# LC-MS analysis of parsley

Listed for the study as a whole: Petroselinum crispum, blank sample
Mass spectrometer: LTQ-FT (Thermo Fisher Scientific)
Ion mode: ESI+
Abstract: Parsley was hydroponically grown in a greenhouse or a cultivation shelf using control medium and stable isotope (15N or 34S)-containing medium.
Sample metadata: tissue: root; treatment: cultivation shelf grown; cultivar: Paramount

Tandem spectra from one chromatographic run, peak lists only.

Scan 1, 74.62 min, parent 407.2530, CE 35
10-100%: 320.3257 331.3024 345.2831 363.3452 389.2951 | 0-10%: 292.0949 375.3931 390.2510

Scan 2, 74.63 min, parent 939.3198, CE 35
10-100%: 575.2551 772.2688 773.4902 791.7474 806.8199 809.5587 818.4675 890.1534 920.7727 921.8091

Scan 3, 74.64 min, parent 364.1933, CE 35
10-100%: 121.9350 243.2187 275.1426 346.3948 | 0-10%: 328.3793 345.1665

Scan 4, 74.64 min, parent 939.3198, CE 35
10-100%: 635.3289 679.5294 755.5054 772.5292 773.3239 774.5625 800.6146 819.1456 875.6810 885.1215

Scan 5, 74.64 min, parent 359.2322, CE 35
10-100%: 148.1144 205.0974 272.2177 300.2338 324.2548 341.3513 342.2833 | 0-10%: 193.1984 282.2767 340.6594

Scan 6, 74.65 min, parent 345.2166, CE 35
10-100%: 191.0871 284.2472 300.1799 302.3125 326.3001 327.3578 328.2869 | 0-10%: 148.1131 174.0610 175.9893

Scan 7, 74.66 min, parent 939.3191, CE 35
10-100%: 532.1360 635.6356 772.3821 773.3423 809.6414 892.9832 894.3100 920.6912 | 0-10%: 577.4523 800.6277

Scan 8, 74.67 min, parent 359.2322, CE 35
10-100%: 148.1006 205.1060 272.2045 300.2316 324.2978 341.2248 342.2477 | 0-10%: 188.0589 193.1336 282.2223

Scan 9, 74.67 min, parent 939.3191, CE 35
10-100%: 635.3909 755.2949 773.1497 800.8964 819.4781 922.5349 | 0-10%: 684.0923 783.4283 800.2348 907.6148

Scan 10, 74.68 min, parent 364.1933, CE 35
10-100%: 121.9293 243.1030 275.1870 346.2569 | 0-10%: 286.3524 320.3608 328.3395 345.2102

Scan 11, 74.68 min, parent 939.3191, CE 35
10-100%: 635.2534 636.4319 679.6487 755.4913 773.6932 801.6063 811.6172 886.9047 922.5096 923.3708

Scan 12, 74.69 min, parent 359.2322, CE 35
10-100%: 148.0926 205.1113 272.2043 300.2056 324.3047 342.2792 | 0-10%: 172.1454 188.1475 193.0506 282.3112

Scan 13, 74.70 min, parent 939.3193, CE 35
10-100%: 515.4102 635.2888 652.2632 772.2735 807.3072 809.5656 818.7444 897.6041 920.6088 921.4171

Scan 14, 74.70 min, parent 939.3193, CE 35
10-100%: 635.2818 663.2902 730.2502 755.3691 773.2000 774.6433 800.8931 921.5698 922.6017 | 0-10%: 838.5521

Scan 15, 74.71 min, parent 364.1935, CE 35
10-100%: 121.9175 243.1314 275.1868 346.3183 | 0-10%: 286.3464 320.2364 328.3455 345.2437

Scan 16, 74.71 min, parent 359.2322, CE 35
10-100%: 148.0393 205.0471 272.2587 282.2877 300.2090 301.2269 324.2229 341.3683 342.2876 343.2754

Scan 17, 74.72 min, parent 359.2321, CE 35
10-100%: 147.9511 205.0629 272.2489 282.2543 300.2084 324.2964 341.4186 342.2855 | 0-10%: 193.1226 296.2827

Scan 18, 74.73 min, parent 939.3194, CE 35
10-100%: 652.2032 689.5911 765.4720 772.2822 773.3671 818.3953 921.4236 | 0-10%: 892.4126 894.2919 911.9214

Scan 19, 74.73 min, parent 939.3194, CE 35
10-100%: 635.3858 755.4675 773.0638 800.9903 | 0-10%: 293.1035 636.4402 885.5078 921.5920 922.6375 924.8173

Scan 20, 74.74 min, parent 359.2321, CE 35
10-100%: 147.9845 205.0268 272.2189 282.2049 300.2414 301.2904 324.2905 341.3974 342.2823 343.2920

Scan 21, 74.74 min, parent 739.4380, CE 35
10-100%: 381.2877 721.4708

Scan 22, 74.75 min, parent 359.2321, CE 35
10-100%: 148.0368 205.0246 272.2741 300.2152 324.3694 341.2476 342.2481 | 0-10%: 188.1361 193.1497 282.2543

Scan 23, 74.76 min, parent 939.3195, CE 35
10-100%: 498.9017 529.4375 606.2949 622.8235 675.4089 725.4704 772.2408 809.4839 895.7698 920.8456

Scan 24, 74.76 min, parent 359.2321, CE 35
10-100%: 148.0223 204.9650 272.2020 282.2280 300.2408 301.2416 324.1499 341.2598 342.2681 343.3618

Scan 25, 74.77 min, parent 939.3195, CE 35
10-100%: 635.3452 755.4459 773.0596 800.2081 800.9738 819.6820 904.4587 922.1538 | 0-10%: 667.4013 793.2745

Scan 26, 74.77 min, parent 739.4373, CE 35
10-100%: 381.3760 | 0-10%: 721.4491

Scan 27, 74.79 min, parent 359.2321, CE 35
10-100%: 148.0686 205.0660 272.2548 282.2263 300.2085 324.3726 341.2617 342.2721 | 0-10%: 191.1060 193.0532

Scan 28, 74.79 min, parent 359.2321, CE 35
10-100%: 147.9881 205.0482 272.2032 282.1634 300.2234 301.3380 324.2497 341.2892 342.2771 343.3233

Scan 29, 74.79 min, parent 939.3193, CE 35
10-100%: 635.5867 652.3035 662.2609 772.4203 809.6343 818.3325 894.3401 911.3745 920.5023 921.4953

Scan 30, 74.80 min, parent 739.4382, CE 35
10-100%: 381.3000 | 0-10%: 721.6280

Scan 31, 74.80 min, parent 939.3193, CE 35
10-100%: 635.3508 663.2194 755.3658 773.0369 864.8901 904.5025 922.6363 | 0-10%: 800.6505 801.4214 851.5790

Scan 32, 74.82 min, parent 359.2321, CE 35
10-100%: 148.0903 205.0541 272.2517 282.3407 300.2066 324.2665 341.2525 342.2589 | 0-10%: 172.0515 193.1754

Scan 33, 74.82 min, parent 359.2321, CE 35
10-100%: 148.0432 205.0180 272.2211 282.2128 300.2157 301.3206 324.2804 341.3969 342.3044 343.2856

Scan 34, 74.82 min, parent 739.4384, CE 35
10-100%: 381.3044 | 0-10%: 721.6771

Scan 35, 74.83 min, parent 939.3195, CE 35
10-100%: 451.3927 578.3325 630.8772 772.3605 800.0646 809.7178 891.8669 894.4095 895.1362 920.8873

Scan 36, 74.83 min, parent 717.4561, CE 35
10-100%: 409.3398 410.3250 569.4437 570.4728 587.3776 588.3235 642.5662 686.4803 698.4760 699.4172

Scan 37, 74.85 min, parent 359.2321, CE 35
10-100%: 148.0456 205.0983 272.1731 282.2082 300.2928 324.1609 342.2912 | 0-10%: 188.0046 193.1469 276.3455

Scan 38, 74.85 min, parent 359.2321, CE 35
10-100%: 148.1738 205.0931 272.2361 282.2539 300.2486 301.2613 324.2620 341.4016 342.3003 343.2793

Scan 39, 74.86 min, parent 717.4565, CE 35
10-100%: 308.1543 409.2028 410.4051 569.4628 570.4308 587.5306 642.5596 698.5171 699.5702 700.7429

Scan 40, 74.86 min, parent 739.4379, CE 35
10-100%: 381.3178 382.3362 | 0-10%: 721.5255

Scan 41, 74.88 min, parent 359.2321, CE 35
10-100%: 148.0837 205.1098 272.1909 300.1970 324.3300 341.2448 342.2607 | 0-10%: 188.0676 193.1423 282.3091

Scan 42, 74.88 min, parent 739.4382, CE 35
10-100%: 381.3586 | 0-10%: 721.5341

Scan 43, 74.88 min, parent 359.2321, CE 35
10-100%: 148.0596 205.0108 272.2301 282.2046 300.1837 301.2482 324.2935 342.3260 343.2616 | 0-10%: 273.3284

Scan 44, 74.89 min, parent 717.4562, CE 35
10-100%: 308.1190 409.3601 410.3757 569.3649 570.5534 588.4418 641.5361 642.6783 698.5259 699.5217

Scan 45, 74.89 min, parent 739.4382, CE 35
10-100%: 381.3071 382.2988 | 0-10%: 721.5162 722.4624

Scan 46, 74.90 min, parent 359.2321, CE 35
10-100%: 148.0194 205.0891 272.1989 300.2015 324.2531 341.4110 342.3062 | 0-10%: 188.0878 193.1108 282.2565

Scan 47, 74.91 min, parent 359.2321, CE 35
10-100%: 148.0161 204.9893 272.1782 273.3322 300.1962 301.3037 324.3469 341.4036 342.3195 343.2813

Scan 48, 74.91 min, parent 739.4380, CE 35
10-100%: 381.2917

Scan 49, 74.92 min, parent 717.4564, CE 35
10-100%: 409.2335 410.3580 509.4480 569.4048 570.4056 587.3960 641.3983 642.5123 698.4738 699.5316

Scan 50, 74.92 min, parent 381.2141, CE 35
10-100%: 344.4271 346.0210 353.2510 359.1321 360.0495 362.3954 363.2846 371.3438 372.0897 373.0528

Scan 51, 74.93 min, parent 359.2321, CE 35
10-100%: 147.9814 205.1950 272.2203 300.1804 324.2579 342.2750 | 0-10%: 172.0782 187.9711 193.1504 282.2568

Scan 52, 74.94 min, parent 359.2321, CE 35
10-100%: 148.1016 205.0145 272.2251 282.2418 300.1958 301.2241 324.1891 341.4023 342.3143 343.3196

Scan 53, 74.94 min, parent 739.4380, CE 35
10-100%: 381.2742

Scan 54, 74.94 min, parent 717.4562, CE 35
10-100%: 409.3680 410.3661 569.4499 570.5267 587.6074 588.5000 641.8046 642.5562 698.4404 699.4148

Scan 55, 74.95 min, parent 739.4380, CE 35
10-100%: 381.2647 382.3755 | 0-10%: 722.4805

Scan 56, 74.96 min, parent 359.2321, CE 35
10-100%: 148.0824 205.1952 272.2057 282.3173 300.2394 324.3401 342.2939 | 0-10%: 188.1210 193.1608 314.3573

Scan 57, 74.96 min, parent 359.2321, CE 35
10-100%: 147.9519 205.0927 272.1892 282.2152 300.2031 301.2128 324.2160 341.2637 342.2900 343.3102

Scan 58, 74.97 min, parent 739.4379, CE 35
10-100%: 381.2991

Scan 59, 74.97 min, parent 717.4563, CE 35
10-100%: 409.2551 410.3763 569.4811 570.3906 587.3858 588.3674 641.3992 642.4734 698.3760 699.4373

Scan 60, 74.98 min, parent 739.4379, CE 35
10-100%: 381.2839 382.3177 | 0-10%: 722.4580

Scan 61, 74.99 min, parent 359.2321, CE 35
10-100%: 148.0159 205.0512 272.2054 300.2007 324.2751 341.2305 342.2827 | 0-10%: 188.1689 193.1605 282.2401

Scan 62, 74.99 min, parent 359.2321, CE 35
10-100%: 148.1073 205.0095 272.2143 282.2331 300.2012 301.3386 324.1672 341.2962 342.3070 343.2889

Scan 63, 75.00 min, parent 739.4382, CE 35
10-100%: 381.3888

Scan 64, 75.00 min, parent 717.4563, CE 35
10-100%: 409.3284 410.3136 569.4939 570.4849 587.4003 588.3743 642.5510 699.6718 | 0-10%: 308.2912 698.9194

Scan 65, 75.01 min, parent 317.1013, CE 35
10-100%: 233.0558 | 0-10%: 231.0908 232.0880

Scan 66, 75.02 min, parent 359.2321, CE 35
10-100%: 147.9771 205.0938 272.1877 300.1801 324.2946 341.2474 342.2424 | 0-10%: 188.1141 193.2041 282.1752

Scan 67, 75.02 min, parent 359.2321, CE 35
10-100%: 148.0504 205.0990 272.1805 282.2435 300.1909 301.3019 324.2896 341.3926 342.3008 343.2852

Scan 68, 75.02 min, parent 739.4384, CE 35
10-100%: 381.3435 | 0-10%: 721.5845

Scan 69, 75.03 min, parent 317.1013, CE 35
10-100%: 231.0516 232.2110 233.0585

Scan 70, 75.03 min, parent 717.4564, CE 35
10-100%: 409.3489 410.2708 569.4633 570.4615 587.2681 588.4041 641.5227 642.5506 698.5670 699.4875

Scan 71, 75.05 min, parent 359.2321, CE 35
10-100%: 148.1396 205.0336 272.3022 300.2115 324.2469 341.4176 342.2885 | 0-10%: 188.1011 193.1549 282.1875

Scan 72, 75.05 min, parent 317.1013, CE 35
10-100%: 231.0464 233.0345 | 0-10%: 232.0413

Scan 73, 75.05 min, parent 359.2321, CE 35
10-100%: 147.9874 205.0543 272.2153 282.2183 300.2356 301.2001 324.2581 341.2561 342.2538 343.3551

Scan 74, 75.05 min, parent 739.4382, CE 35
10-100%: 381.2714 | 0-10%: 403.3766 721.5730

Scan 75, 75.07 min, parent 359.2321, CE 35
10-100%: 148.0206 272.2313 300.1978 324.3675 341.2401 342.2827 | 0-10%: 188.0460 193.0758 205.1848 282.2746

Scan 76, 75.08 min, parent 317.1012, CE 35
10-100%: 232.2013 233.0510 | 0-10%: 231.0704

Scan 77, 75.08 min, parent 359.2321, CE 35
10-100%: 148.1112 205.0624 272.2306 282.1459 300.1854 301.2043 324.1616 341.2520 342.3009 343.2651

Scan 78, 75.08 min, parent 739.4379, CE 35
10-100%: 381.3499 | 0-10%: 721.4814

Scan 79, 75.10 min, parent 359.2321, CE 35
10-100%: 148.0065 205.0882 272.2024 300.1985 324.3288 341.4053 342.2621 | 0-10%: 187.9995 193.1343 282.2693

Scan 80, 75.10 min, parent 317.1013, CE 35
10-100%: 233.0636 | 0-10%: 231.0969 232.0663

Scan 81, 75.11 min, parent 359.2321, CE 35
10-100%: 148.0957 205.0731 272.1839 300.1921 301.3229 324.2874 341.3062 342.2942 343.2668 | 0-10%: 273.2857

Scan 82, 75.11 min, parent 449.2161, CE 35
10-100%: 371.3030 381.2383 399.2778 413.2327 431.2203 | 0-10%: 245.1590 329.3596 339.2390 353.2908 389.2056

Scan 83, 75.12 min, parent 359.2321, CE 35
10-100%: 147.9598 205.0699 272.1904 282.2859 300.2276 324.2483 341.2355 342.2581 | 0-10%: 188.1032 193.1995

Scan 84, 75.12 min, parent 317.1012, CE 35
10-100%: 232.2182 233.0327 | 0-10%: 231.0607

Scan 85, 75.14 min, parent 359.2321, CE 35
10-100%: 148.0826 205.0756 272.2340 300.2316 301.3278 324.2384 341.3149 342.2854 343.3972 | 0-10%: 273.2415

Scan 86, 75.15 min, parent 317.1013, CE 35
10-100%: 232.2126 233.0627 | 0-10%: 231.0567

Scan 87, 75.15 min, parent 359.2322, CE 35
10-100%: 148.0155 205.1763 272.2133 300.2140 324.1774 341.2357 342.2951 | 0-10%: 188.0795 193.1879 282.3059

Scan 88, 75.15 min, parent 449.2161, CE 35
10-100%: 245.1742 371.1393 399.2471 413.2920 431.2435 | 0-10%: 329.2772 339.3378 353.2190 381.2589 389.3893

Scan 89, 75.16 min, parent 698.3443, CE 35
10-100%: 274.1421 391.3300 425.3081 551.4022 569.3716 623.4289 | 0-10%: 308.1924 373.4260 554.5120 680.4766

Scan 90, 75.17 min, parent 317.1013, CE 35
10-100%: 231.0597 232.2070 233.0612

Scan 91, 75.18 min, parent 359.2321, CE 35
10-100%: 148.0634 205.0851 272.3060 300.2201 324.2657 341.2560 342.2674 | 0-10%: 188.0135 193.0214 282.2380

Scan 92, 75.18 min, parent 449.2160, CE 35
10-100%: 245.2140 371.1660 381.3105 399.3256 413.1707 431.2285 | 0-10%: 329.2805 339.2377 353.2466 389.3546

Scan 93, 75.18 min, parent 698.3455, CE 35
10-100%: 274.1897 391.4076 425.2886 551.3934 569.3863 623.3627 | 0-10%: 308.2112 407.3757 554.2453 554.8668

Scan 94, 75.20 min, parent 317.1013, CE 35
10-100%: 232.2131 233.0513 | 0-10%: 231.0596

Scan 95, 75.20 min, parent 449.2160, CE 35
10-100%: 245.1882 371.1938 381.1581 399.2935 413.2519 431.1952 | 0-10%: 329.2989 339.2671 353.2147 389.3464

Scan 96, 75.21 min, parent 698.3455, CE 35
10-100%: 274.1504 391.4228 425.2947 551.3913 554.6098 569.3801 623.4609 | 0-10%: 308.2238 373.4338 680.4811

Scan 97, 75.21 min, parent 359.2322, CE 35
10-100%: 148.0347 205.1276 272.2387 300.2377 324.2637 341.3131 342.2628 | 0-10%: 188.1826 193.1186 276.3289

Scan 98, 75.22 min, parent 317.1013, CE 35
10-100%: 233.0354 | 0-10%: 231.0450 232.0661

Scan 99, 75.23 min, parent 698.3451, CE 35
10-100%: 274.1640 391.3287 425.3680 551.4163 554.5001 569.3176 623.3864 | 0-10%: 308.2205 407.4427 680.3170

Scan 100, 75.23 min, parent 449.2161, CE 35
10-100%: 245.2406 371.1346 399.2494 431.2303 | 0-10%: 329.1961 339.2744 353.2590 381.2290 389.2248 413.2082
